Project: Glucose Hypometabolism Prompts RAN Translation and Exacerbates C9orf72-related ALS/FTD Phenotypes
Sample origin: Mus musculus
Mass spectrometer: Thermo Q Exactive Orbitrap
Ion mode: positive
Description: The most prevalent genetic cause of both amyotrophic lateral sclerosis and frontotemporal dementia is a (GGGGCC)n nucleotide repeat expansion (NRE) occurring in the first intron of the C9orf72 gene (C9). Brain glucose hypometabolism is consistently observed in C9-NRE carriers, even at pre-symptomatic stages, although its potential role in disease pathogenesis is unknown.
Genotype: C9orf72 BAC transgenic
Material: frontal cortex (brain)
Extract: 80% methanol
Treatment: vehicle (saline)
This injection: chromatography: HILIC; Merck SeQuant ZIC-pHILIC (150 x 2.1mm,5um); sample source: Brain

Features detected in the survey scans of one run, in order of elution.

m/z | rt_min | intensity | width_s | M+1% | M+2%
84.081 | 15.08 | 1.0e5 | 35 | - | -
184.096 | 15.08 | 3.7e4 | 313 | - | -
360.068 | 15.08 | 3.1e4 | 16 | - | -
212.105 | 15.08 | 2.5e4 | 26 | - | -
363.045 | 15.08 | 1.7e4 | 21 | - | -
235.117 | 15.08 | 1.7e4 | 66 | - | -
758.218 | 15.08 | 1.5e4 | 19 | - | -
313.175 | 15.08 | 1.5e4 | 24 | - | -
150.055 | 15.10 | 5.9e4 | 326 | - | -
129.102 | 15.12 | 1.3e5 | 26 | - | -
147.120 | 15.12 | 3.2e4 | 21 | - | -
828.254 | 15.12 | 2.1e4 | 18 | - | -
173.164 | 15.12 | 2.1e4 | 189 | - | -
190.049 | 15.12 | 1.5e4 | 9 | - | -
212.086 | 15.14 | 2.1e4 | 10 | - | -
236.072 | 15.14 | 1.6e4 | 20 | - | -
174.112 | 15.16 | 2.9e4 | 339 | - | -
215.138 | 15.16 | 1.7e4 | 17 | - | -
196.096 | 15.16 | 1.5e4 | 17 | - | -
306.074 | 15.18 | 4.9e4 | 13 | - | -
134.060 | 15.18 | 2.2e4 | 318 | - | -
196.125 | 15.18 | 1.9e4 | 64 | - | -
97.076 | 15.21 | 4.5e4 | 356 | - | -
172.133 | 15.21 | 3.9e4 | 359 | - | -
710.076 | 15.21 | 3.0e4 | 18 | - | -
212.105 | 15.21 | 2.5e4 | 9 | - | -
174.148 | 15.21 | 2.0e4 | 198 | - | -
315.157 | 15.21 | 2.0e4 | 25 | - | -
110.071 | 15.21 | 1.9e4 | 284 | - | -
133.086 | 15.21 | 1.5e4 | 38 | - | -
134.081 | 15.21 | 1.5e4 | 14 | - | -
134.071 | 15.23 | 4.3e4 | 352 | - | -
74.071 | 15.23 | 2.7e4 | 39 | - | -
237.195 | 15.23 | 2.0e4 | 194 | - | -
191.127 | 15.23 | 1.6e4 | 78 | - | -
164.107 | 15.23 | 1.5e4 | 51 | - | -
236.997 | 15.25 | 1.4e5 | 23 | - | -
316.050 | 15.25 | 3.6e4 | 20 | - | -
94.065 | 15.25 | 3.1e4 | 353 | - | -
106.065 | 15.25 | 1.5e4 | 50 | - | -
163.139 | 15.27 | 4.0e4 | 58 | - | -
252.971 | 15.27 | 2.1e4 | 21 | - | -
297.056 | 15.27 | 1.7e4 | 13 | - | -
165.139 | 15.27 | 1.7e4 | 16 | - | -
215.015 | 15.32 | 1.9e5 | 14 | - | -
188.091 | 15.32 | 1.9e4 | 198 | - | -
166.050 | 15.32 | 1.8e4 | 43 | - | -
151.050 | 15.32 | 1.6e4 | 17 | - | -
258.979 | 15.36 | 2.4e4 | 23 | - | -
190.097 | 15.36 | 1.6e4 | 51 | - | -
168.122 | 15.40 | 1.9e5 | 327 | - | -
148.086 | 15.40 | 1.5e4 | 61 | - | -
139.075 | 15.40 | 1.5e4 | 14 | - | -
424.100 | 15.42 | 9.8e4 | 12 | 14 | -
175.108 | 15.42 | 6.8e4 | 8 | - | -
186.112 | 15.42 | 2.3e4 | 325 | - | -
446.082 | 15.42 | 1.9e4 | 8 | - | -
150.058 | 15.42 | 1.7e4 | 95 | - | -
175.110 | 15.45 | 1.8e5 | 9 | - | -
159.112 | 15.45 | 1.2e5 | 435 | - | -
169.097 | 15.45 | 4.6e4 | 153 | - | -
175.104 | 15.45 | 4.0e4 | 21 | - | -
201.123 | 15.45 | 1.9e4 | 287 | - | -
202.143 | 15.45 | 1.9e4 | 203 | - | -
118.122 | 15.45 | 1.8e4 | 243 | - | -
225.122 | 15.45 | 1.7e4 | 23 | - | -
203.125 | 15.45 | 1.4e4 | 14 | - | -
100.112 | 15.47 | 6.2e4 | 367 | - | -
75.100 | 15.47 | 2.5e4 | 352 | - | -
196.117 | 15.47 | 1.4e4 | 9 | - | -
184.107 | 15.49 | 1.9e4 | 281 | - | -
159.095 | 15.49 | 1.8e4 | 18 | - | -
99.091 | 15.49 | 1.7e4 | 94 | - | -
227.138 | 15.49 | 1.6e4 | 86 | - | -
486.062 | 15.51 | 6.3e4 | 14 | - | -
163.127 | 15.51 | 4.5e4 | 146 | - | -
163.086 | 15.51 | 2.0e4 | 190 | - | -
710.363 | 15.51 | 1.8e4 | 12 | - | -
146.117 | 15.51 | 1.7e4 | 195 | - | -
175.112 | 15.53 | 2.2e5 | 17 | - | -
108.044 | 15.53 | 2.2e4 | 201 | - | -
304.247 | 15.53 | 2.1e4 | 144 | - | -
180.065 | 15.53 | 1.9e4 | 58 | - | -
179.081 | 15.53 | 1.9e4 | 195 | - | -
313.175 | 15.53 | 1.7e4 | 20 | - | -
85.076 | 15.53 | 1.5e4 | 27 | - | -
197.100 | 15.55 | 1.2e5 | 21 | - | -
175.129 | 15.55 | 7.3e4 | 27 | - | -
386.205 | 15.55 | 6.1e4 | 19 | - | -
216.122 | 15.55 | 2.3e4 | 295 | - | -
508.043 | 15.55 | 2.1e4 | 9 | - | -
167.117 | 15.55 | 1.9e4 | 302 | - | -
152.106 | 15.55 | 1.6e4 | 40 | - | -
130.589 | 15.57 | 4.7e4 | 9 | - | -
122.076 | 15.57 | 3.9e4 | 8 | - | -
611.182 | 15.57 | 1.9e4 | 191 | - | -
242.230 | 15.57 | 1.8e4 | 22 | - | -
158.092 | 15.60 | 2.1e5 | 25 | - | -
130.097 | 15.60 | 1.7e5 | 29 | - | -
260.171 | 15.60 | 5.2e4 | 22 | - | -
219.082 | 15.60 | 4.3e4 | 23 | - | -
70.065 | 15.60 | 3.7e4 | 34 | - | -
253.095 | 15.60 | 2.0e4 | 12 | - | -
218.211 | 15.60 | 2.0e4 | 13 | - | -
157.108 | 15.60 | 2.0e4 | 23 | - | -
166.107 | 15.60 | 1.9e4 | 149 | - | -
281.967 | 15.60 | 1.5e4 | 19 | - | -
124.075 | 15.62 | 7.2e4 | 397 | - | -
125.107 | 15.62 | 4.6e4 | 367 | - | -
163.139 | 15.62 | 3.7e4 | 10 | - | -
165.102 | 15.62 | 2.4e4 | 323 | - | -
195.112 | 15.62 | 1.6e4 | 101 | - | -
125.059 | 15.64 | 1.5e4 | 40 | - | -
159.099 | 15.64 | 1.5e4 | 34 | - | -
142.122 | 15.66 | 2.5e5 | 922 | - | -
98.060 | 15.66 | 2.7e4 | 324 | - | -
177.118 | 15.66 | 2.4e4 | 26 | - | -
175.097 | 15.66 | 2.4e4 | 13 | - | -
117.074 | 15.66 | 2.0e4 | 42 | - | -
193.097 | 15.66 | 1.7e4 | 16 | - | -
168.112 | 15.66 | 1.6e4 | 13 | - | -
258.979 | 15.66 | 1.4e4 | 12 | - | -
340.018 | 15.68 | 1.8e5 | 13 | - | -
322.991 | 15.68 | 3.9e4 | 10 | - | -
344.973 | 15.68 | 3.8e4 | 14 | - | -
140.070 | 15.68 | 3.8e4 | 362 | - | -
152.081 | 15.68 | 3.8e4 | 349 | - | -
178.122 | 15.68 | 1.8e4 | 206 | - | -
299.977 | 15.68 | 1.7e4 | 28 | - | -
106.065 | 15.68 | 1.7e4 | 83 | - | -
261.951 | 15.68 | 1.7e4 | 48 | - | -
113.059 | 15.68 | 1.5e4 | 59 | - | -
111.044 | 15.68 | 1.4e4 | 114 | - | -
143.106 | 15.68 | 1.4e4 | 16 | - | -
109.076 | 15.70 | 5.8e4 | 362 | - | -
164.070 | 15.70 | 2.4e4 | 325 | - | -
180.044 | 15.70 | 1.6e4 | 121 | - | -
163.139 | 15.73 | 4.2e4 | 112 | - | -
187.096 | 15.73 | 1.8e4 | 201 | - | -
162.055 | 15.75 | 2.6e4 | 304 | - | -
142.097 | 15.75 | 2.0e4 | 203 | - | -
118.065 | 15.75 | 1.6e4 | 55 | - | -
189.134 | 15.79 | 1.7e5 | 21 | - | -
124.039 | 15.79 | 7.4e4 | 361 | - | -
709.932 | 15.79 | 2.7e4 | 21 | - | -
167.048 | 15.79 | 2.6e4 | 169 | - | -
180.065 | 15.79 | 1.9e4 | 115 | - | -
148.086 | 15.79 | 1.7e4 | 120 | - | -
213.093 | 15.79 | 1.5e4 | 15 | - | -
79.989 | 15.81 | 1.7e4 | 47 | - | -
115.063 | 15.81 | 1.6e4 | 118 | - | -
122.096 | 15.84 | 1.8e5 | 387 | - | -
127.097 | 15.84 | 4.6e4 | 43 | - | -
172.096 | 15.84 | 3.6e4 | 353 | - | -
74.060 | 15.86 | 2.0e5 | 381 | - | -
400.886 | 15.86 | 3.0e4 | 138 | - | -
710.219 | 15.86 | 1.9e4 | 9 | - | -
165.136 | 15.88 | 3.7e4 | 364 | - | -
684.200 | 15.88 | 2.1e4 | 318 | - | -
212.084 | 15.88 | 1.7e4 | 106 | - | -
341.002 | 15.88 | 1.6e4 | 13 | - | -
137.059 | 15.88 | 1.6e4 | 62 | - | -
173.103 | 15.90 | 2.8e4 | 52 | - | -
196.117 | 15.90 | 1.5e4 | 25 | - | -
206.027 | 15.90 | 1.4e4 | 43 | - | -
222.005 | 15.97 | 3.6e4 | 141 | - | -
278.902 | 15.97 | 1.5e4 | 35 | - | -
154.060 | 15.99 | 1.9e4 | 115 | - | -
170.081 | 16.01 | 3.8e4 | 353 | - | -
432.886 | 16.01 | 1.8e4 | 110 | - | -
262.906 | 16.01 | 1.6e4 | 86 | - | -
168.113 | 16.01 | 1.5e4 | 79 | - | -
406.144 | 16.04 | 2.7e4 | 12 | - | -
523.996 | 16.04 | 1.5e4 | 32 | - | -
181.096 | 16.06 | 3.0e4 | 353 | - | -
710.076 | 16.06 | 2.0e4 | 31 | - | -
180.903 | 16.06 | 1.5e4 | 70 | - | -
92.070 | 16.08 | 3.7e4 | 239 | - | -
198.123 | 16.08 | 2.4e4 | 227 | - | -
90.091 | 16.10 | 1.3e5 | 367 | - | -
116.081 | 16.10 | 4.0e4 | 43 | - | -
598.066 | 16.10 | 2.5e4 | 12 | - | -
188.175 | 16.15 | 5.3e4 | 129 | - | -
141.090 | 16.17 | 1.9e4 | 125 | - | -
173.164 | 16.17 | 1.8e4 | 118 | - | -
709.933 | 16.24 | 2.3e4 | 15 | - | -
98.071 | 16.31 | 1.9e4 | 254 | - | -
212.104 | 16.31 | 1.5e4 | 14 | - | -
146.060 | 16.31 | 1.4e4 | 94 | - | -
164.929 | 16.33 | 9.0e4 | 116 | - | -
127.058 | 16.33 | 2.6e4 | 330 | - | -
178.143 | 16.35 | 2.2e4 | 257 | - | -
709.790 | 16.37 | 2.5e4 | 15 | - | -
195.087 | 16.37 | 1.5e4 | 20 | - | -
158.164 | 16.42 | 2.7e4 | 170 | - | -
186.911 | 16.44 | 1.4e4 | 78 | - | -
242.906 | 16.47 | 2.2e4 | 129 | - | -
321.912 | 16.47 | 1.6e4 | 88 | - | -
153.065 | 16.49 | 3.7e4 | 12 | - | -
256.174 | 16.49 | 1.4e4 | 10 | - | -
250.177 | 16.51 | 1.9e4 | 83 | - | -
709.933 | 16.51 | 1.8e4 | 11 | - | -
212.105 | 16.51 | 1.5e4 | 19 | - | -
163.053 | 16.51 | 1.5e4 | 10 | - | -
88.112 | 16.56 | 5.5e4 | 362 | - | -
89.107 | 16.58 | 1.5e4 | 33 | - | -
196.117 | 16.60 | 1.6e4 | 48 | - | -
274.993 | 16.60 | 1.5e4 | 98 | - | -
199.168 | 16.65 | 1.5e4 | 94 | - | -
140.034 | 16.67 | 1.5e4 | 55 | - | -
153.065 | 16.69 | 3.7e4 | 11 | - | -
111.091 | 16.69 | 3.0e4 | 352 | - | -
163.142 | 16.71 | 2.1e4 | 111 | - | -
370.981 | 16.71 | 2.0e4 | 182 | - | -
176.055 | 16.74 | 1.4e4 | 88 | - | -
375.936 | 16.78 | 3.9e4 | 124 | - | -
406.201 | 16.78 | 1.7e4 | 94 | - | -
476.850 | 16.81 | 1.5e4 | 23 | - | -
322.909 | 16.83 | 4.1e4 | 141 | - | -
185.049 | 16.85 | 2.4e4 | 147 | - | -
233.174 | 16.87 | 1.7e4 | 46 | - | -
209.138 | 16.87 | 1.6e4 | 53 | - | -
187.180 | 16.90 | 2.4e4 | 334 | - | -
239.127 | 16.90 | 1.5e4 | 82 | - | -
191.127 | 16.90 | 1.5e4 | 99 | - | -
235.117 | 16.90 | 1.5e4 | 31 | - | -
88.075 | 16.92 | 2.1e5 | 427 | - | -
261.120 | 16.92 | 6.9e4 | 98 | - | -
257.099 | 16.92 | 4.9e4 | 59 | - | -
212.148 | 16.92 | 4.9e4 | 76 | - | -
113.090 | 16.92 | 4.0e4 | 279 | - | -
106.971 | 16.92 | 2.8e4 | 104 | - | -
182.138 | 16.92 | 1.8e4 | 67 | - | -
453.879 | 16.92 | 1.4e4 | 33 | - | -
181.162 | 16.94 | 1.4e5 | 431 | - | -
390.347 | 16.94 | 1.5e4 | 41 | - | -
128.081 | 16.96 | 8.1e4 | 201 | - | -
146.018 | 16.96 | 3.6e4 | 102 | - | -
200.127 | 16.96 | 1.6e4 | 106 | - | -
212.104 | 16.96 | 1.5e4 | 22 | - | -
152.106 | 16.96 | 1.5e4 | 98 | - | -
307.017 | 16.99 | 1.5e4 | 15 | - | -
709.933 | 17.01 | 1.9e4 | 11 | - | -
153.065 | 17.03 | 4.0e4 | 16 | - | -
234.133 | 17.03 | 2.8e4 | 194 | - | -
157.083 | 17.03 | 1.6e4 | 27 | - | -
176.081 | 17.06 | 1.7e4 | 34 | - | -
164.107 | 17.08 | 1.4e4 | 11 | - | -
247.003 | 17.10 | 1.4e4 | 57 | - | -
163.127 | 17.12 | 4.0e4 | 44 | - | -
454.867 | 17.12 | 2.3e4 | 132 | - | -
378.899 | 17.12 | 2.0e4 | 111 | - | -
311.944 | 17.12 | 1.6e4 | 42 | - | -
298.943 | 17.15 | 6.1e4 | 104 | - | -
163.125 | 17.15 | 5.2e4 | 327 | - | -
250.948 | 17.15 | 2.0e4 | 78 | - | -
316.079 | 17.15 | 1.8e4 | 94 | - | -
151.050 | 17.15 | 1.7e4 | 108 | - | -
145.122 | 17.17 | 2.6e4 | 320 | - | -
138.102 | 17.17 | 1.5e4 | 137 | - | -
218.211 | 17.17 | 1.4e4 | 100 | - | -
100.075 | 17.19 | 1.9e5 | 392 | 7 | -
393.296 | 17.19 | 7.1e4 | 107 | - | -
405.198 | 17.21 | 7.8e4 | 98 | - | -
329.004 | 17.21 | 4.9e4 | 357 | - | -
173.078 | 17.21 | 3.4e4 | 78 | - | -
153.102 | 17.21 | 3.3e4 | 356 | - | -
226.987 | 17.21 | 2.8e4 | 79 | - | -
169.133 | 17.21 | 1.8e4 | 151 | - | -
143.106 | 17.24 | 1.8e4 | 104 | - | -
189.072 | 17.24 | 1.7e4 | 64 | - | -
331.001 | 17.24 | 1.6e4 | 119 | - | -
118.065 | 17.24 | 1.6e4 | 55 | - | -
278.902 | 17.24 | 1.5e4 | 65 | - | -
222.000 | 17.26 | 6.7e4 | 155 | - | -
264.010 | 17.28 | 6.4e4 | 136 | - | -
206.027 | 17.28 | 1.5e4 | 34 | - | -
106.045 | 17.31 | 3.6e4 | 101 | - | -
346.981 | 17.31 | 3.5e4 | 181 | - | -
236.072 | 17.31 | 1.8e4 | 87 | - | -
196.117 | 17.31 | 1.5e4 | 25 | - | -
96.044 | 17.33 | 1.1e5 | 371 | - | -
250.050 | 17.33 | 8.1e4 | 76 | - | -
113.107 | 17.33 | 5.7e4 | 356 | - | -
153.065 | 17.33 | 3.6e4 | 11 | - | -
193.094 | 17.33 | 3.6e4 | 26 | - | -
394.300 | 17.33 | 2.1e4 | 90 | - | -
185.114 | 17.35 | 9.1e4 | 112 | - | -
193.133 | 17.35 | 1.6e4 | 63 | - | -
136.039 | 17.35 | 1.5e4 | 20 | - | -
240.011 | 17.37 | 9.0e4 | 124 | - | -
374.902 | 17.37 | 5.5e4 | 88 | - | -
234.917 | 17.37 | 2.9e4 | 80 | - | -
184.919 | 17.37 | 1.5e4 | 26 | - | -
144.927 | 17.42 | 7.1e4 | 110 | - | -
204.922 | 17.42 | 1.7e4 | 86 | - | -
438.840 | 17.42 | 1.6e4 | 61 | - | -
198.000 | 17.44 | 7.3e4 | 132 | - | -
452.879 | 17.44 | 6.6e4 | 103 | 21 | -
123.091 | 17.44 | 3.9e4 | 356 | - | -
210.956 | 17.44 | 3.1e4 | 92 | - | -
315.970 | 17.44 | 2.2e4 | 99 | - | -
394.931 | 17.44 | 1.5e4 | 55 | - | -
258.021 | 17.46 | 4.6e4 | 96 | - | -
211.096 | 17.46 | 2.3e4 | 323 | - | -
536.860 | 17.46 | 2.2e4 | 90 | - | -
232.169 | 17.46 | 2.1e4 | 120 | - | -
197.016 | 17.46 | 2.0e4 | 107 | - | -
146.165 | 17.49 | 1.1e5 | 95 | - | -
245.070 | 17.49 | 3.7e4 | 104 | - | -
107.070 | 17.51 | 2.4e5 | 363 | - | -
104.992 | 17.51 | 8.0e4 | 111 | - | -
186.995 | 17.51 | 4.8e4 | 98 | - | -
307.017 | 17.51 | 1.7e4 | 20 | - | -
322.076 | 17.53 | 1.5e5 | 7 | 14 | -
344.058 | 17.53 | 5.2e4 | 7 | - | -
244.932 | 17.53 | 2.0e4 | 107 | - | -
158.153 | 29.09 | 5.9e4 | 7 | - | -
